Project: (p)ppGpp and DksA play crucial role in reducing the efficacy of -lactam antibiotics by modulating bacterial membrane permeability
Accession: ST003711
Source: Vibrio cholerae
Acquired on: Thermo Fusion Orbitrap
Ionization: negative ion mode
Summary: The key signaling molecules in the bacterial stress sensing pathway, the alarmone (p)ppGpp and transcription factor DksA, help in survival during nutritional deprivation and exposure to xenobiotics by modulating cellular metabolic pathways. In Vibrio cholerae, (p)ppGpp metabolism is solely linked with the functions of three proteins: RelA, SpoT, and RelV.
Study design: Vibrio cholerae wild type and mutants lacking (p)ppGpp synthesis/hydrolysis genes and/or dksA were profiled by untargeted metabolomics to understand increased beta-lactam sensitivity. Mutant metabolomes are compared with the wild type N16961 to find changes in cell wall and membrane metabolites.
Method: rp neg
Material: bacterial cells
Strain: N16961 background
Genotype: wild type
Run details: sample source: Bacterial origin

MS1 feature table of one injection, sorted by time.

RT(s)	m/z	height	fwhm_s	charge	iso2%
698	722.507	1.9e4	41	1	-
698	303.200	1.6e4	14	-	-
698	222.984	1.1e4	53	-	-
698	271.001	1.1e4	89	-	-
698	112.999	1.1e4	30	-	-
698	200.998	1.1e4	99	-	-
698	227.011	9.0e3	60	-	-
698	204.993	8.8e3	23	-	-
698	333.018	8.5e3	53	-	-
698	224.999	7.8e3	76	-	-
698	267.006	7.0e3	59	-	-
698	265.011	6.7e3	12	-	-
700	849.445	1.3e4	34	-	-
700	367.231	1.2e4	20	-	-
700	218.989	1.2e4	9	-	-
700	102.932	9.0e3	50	-	-
700	103.040	8.5e3	92	-	-
700	208.984	7.8e3	96	-	-
700	531.026	7.3e3	75	-	-
700	497.005	7.0e3	20	-	-
700	365.024	5.7e3	14	-	-
702	321.220	2.1e4	9	-	-
702	91.014	1.5e4	48	-	-
702	133.923	1.3e4	52	-	-
702	141.056	1.2e4	119	-	-
702	383.015	8.6e3	67	-	-
702	269.006	8.3e3	82	-	-
702	814.435	8.3e3	27	-	-
702	369.036	7.7e3	89	-	-
702	145.923	6.9e3	21	-	-
702	230.986	6.6e3	85	-	-
703	577.276	3.1e4	9	-	-
703	192.989	1.7e4	80	-	-
703	338.989	1.1e4	105	-	-
703	272.981	1.0e4	76	-	-
703	980.442	1.0e4	21	1	-
703	840.455	1.0e4	21	-	-
703	344.979	9.4e3	60	-	-
703	451.039	9.4e3	69	-	-
703	875.461	7.5e3	25	-	-
705	693.472	2.9e4	30	1	-
705	912.454	2.3e4	21	1	27
705	619.435	2.2e4	21	-	-
705	168.989	1.7e4	131	-	-
705	129.936	1.6e4	55	-	-
705	828.489	1.0e4	20	1	-
705	190.994	9.4e3	108	-	-
707	101.934	3.0e4	57	-	-
707	772.467	2.9e4	27	1	28
707	777.504	2.5e4	21	1	-
707	173.926	2.1e4	59	-	-
707	128.950	1.6e4	59	-	-
707	212.996	1.3e4	76	-	-
707	441.127	1.2e4	25	-	-
707	336.993	1.1e4	96	-	-
707	354.983	9.5e3	66	-	-
707	215.033	9.3e3	30	-	-
707	132.942	8.7e3	57	-	-
707	540.992	7.7e3	37	-	-
707	339.009	7.6e3	11	-	-
709	799.487	1.4e4	27	1	-
709	254.990	1.4e4	71	-	-
709	218.989	1.0e4	21	-	-
709	118.992	8.5e3	91	-	-
709	676.456	7.1e3	9	-	-
709	146.987	6.8e3	23	-	-
711	113.926	2.4e4	55	-	-
711	918.471	1.3e4	43	-	-
711	899.506	8.6e3	27	-	-
711	243.890	8.4e3	20	-	-
711	260.902	6.9e3	23	-	-
711	136.892	5.4e3	18	-	-
712	356.924	2.0e4	30	-	-
712	389.892	1.9e4	27	-	-
712	873.491	1.4e4	32	1	-
712	502.860	1.2e4	20	-	-
712	279.867	1.2e4	25	-	-
712	212.979	1.1e4	71	-	-
712	278.908	9.9e3	23	-	-
712	281.864	9.8e3	14	-	-
712	201.889	9.4e3	27	-	-
712	128.878	9.0e3	27	-	-
712	459.327	8.8e3	14	-	-
712	322.887	7.4e3	28	-	-
712	798.469	6.6e3	11	-	-
712	296.882	6.1e3	14	-	-
712	84.951	6.0e3	21	-	-
714	178.949	2.8e4	46	-	-
714	160.976	2.6e4	75	-	-
714	134.894	2.2e4	36	-	-
714	82.954	2.0e4	41	-	-
714	294.885	1.9e4	25	-	-
714	233.861	1.6e4	21	-	-
714	302.899	1.5e4	28	-	-
714	126.881	1.4e4	28	-	-
714	235.858	1.4e4	16	-	-
714	255.822	1.1e4	14	-	-
714	469.284	1.0e4	14	-	-
714	150.999	1.0e4	84	-	-
714	144.904	1.0e4	32	-	-
714	146.901	1.0e4	30	-	-
714	284.925	9.4e3	32	-	-
714	434.872	9.3e3	16	-	-
714	256.986	8.7e3	21	-	-
714	201.848	7.6e3	18	-	-
714	396.146	7.5e3	34	-	-
714	136.932	6.8e3	32	-	-
714	125.001	6.5e3	119	-	-
714	319.890	6.1e3	18	-	-
714	320.849	5.2e3	16	-	-
716	138.869	2.4e4	18	-	-
716	321.904	2.4e4	27	-	-
716	138.871	1.9e4	18	-	-
716	216.937	1.5e4	39	-	-
716	498.848	1.5e4	23	-	-
716	570.847	1.5e4	23	-	-
716	370.887	1.5e4	30	-	-
716	114.990	1.2e4	75	-	-
716	163.897	1.2e4	43	-	-
716	218.982	1.2e4	32	-	-
716	362.873	1.2e4	25	-	-
716	492.899	1.1e4	20	-	-
716	140.868	1.1e4	25	-	-
716	268.907	1.0e4	34	-	-
716	871.475	8.8e3	27	-	-
716	246.937	8.1e3	36	-	-
716	258.878	7.9e3	20	-	-
716	432.857	7.6e3	14	-	-
716	271.835	7.5e3	14	-	-
716	396.868	7.3e3	25	-	-
716	270.906	7.3e3	21	-	-
716	464.856	7.0e3	23	-	-
716	256.881	7.0e3	25	-	-
716	218.972	6.5e3	23	-	-
716	328.890	5.9e3	9	-	-
716	900.507	5.8e3	11	-	-
716	150.947	5.7e3	37	-	-
718	182.859	2.5e4	20	-	-
718	156.930	2.0e4	37	-	-
718	148.950	1.7e4	64	-	-
718	234.912	1.6e4	34	-	-
718	199.849	1.4e4	18	-	-
718	317.892	1.4e4	28	-	-
718	328.881	1.3e4	21	-	-
718	305.927	1.3e4	27	-	-
718	249.905	1.2e4	27	-	-
718	167.932	1.2e4	30	-	-
718	183.914	9.6e3	18	-	-
718	269.838	9.5e3	9	-	-
718	185.911	7.9e3	28	-	-
718	222.886	6.1e3	20	-	-
718	257.919	6.1e3	57	-	-
718	203.886	6.0e3	14	-	-
718	292.871	6.0e3	18	-	-
719	576.864	2.7e4	28	-	-
719	181.917	2.3e4	23	-	-
719	436.877	2.3e4	34	-	-
719	175.969	1.8e4	55	-	-
719	182.861	1.8e4	20	-	-
719	205.840	1.6e4	16	-	-
719	430.861	1.5e4	27	-	-
719	638.835	1.3e4	25	-	-
719	184.858	1.2e4	21	-	-
719	119.907	1.2e4	37	-	-
719	199.851	1.2e4	16	-	-
719	324.869	1.1e4	21	-	-
719	352.912	1.0e4	43	-	-
719	430.929	9.9e3	46	-	-
719	330.878	9.2e3	23	-	-
719	154.898	9.2e3	21	-	-
719	338.894	9.1e3	21	-	-
719	228.903	8.6e3	37	-	-
719	290.874	7.8e3	25	-	-
719	706.822	7.8e3	23	-	-
719	286.970	7.5e3	32	-	-
719	406.881	7.4e3	27	-	-
719	218.934	7.1e3	23	-	-
719	486.882	6.8e3	12	-	-
719	146.983	6.3e3	14	-	-
719	318.852	6.3e3	20	-	-
719	447.851	5.9e3	20	-	-
719	156.895	5.7e3	20	-	-
719	386.839	5.3e3	13	-	-
719	354.910	5.1e3	28	-	-
719	531.009	5.0e3	18	-	-
721	200.920	2.1e4	30	-	-
721	208.936	2.1e4	27	-	-
721	463.896	1.9e4	37	-	-
721	644.852	1.8e4	27	-	-
721	457.879	1.7e4	27	-	-
721	92.928	1.6e4	30	-	-
721	266.910	1.5e4	37	-	-
721	240.929	1.4e4	53	-	-
721	110.943	1.2e4	32	-	-
721	404.882	1.1e4	25	-	-
721	453.867	1.0e4	32	-	-
721	388.874	1.0e4	43	-	-
721	198.932	8.6e3	57	-	-
721	336.895	8.3e3	20	-	-
721	328.904	8.3e3	43	-	-
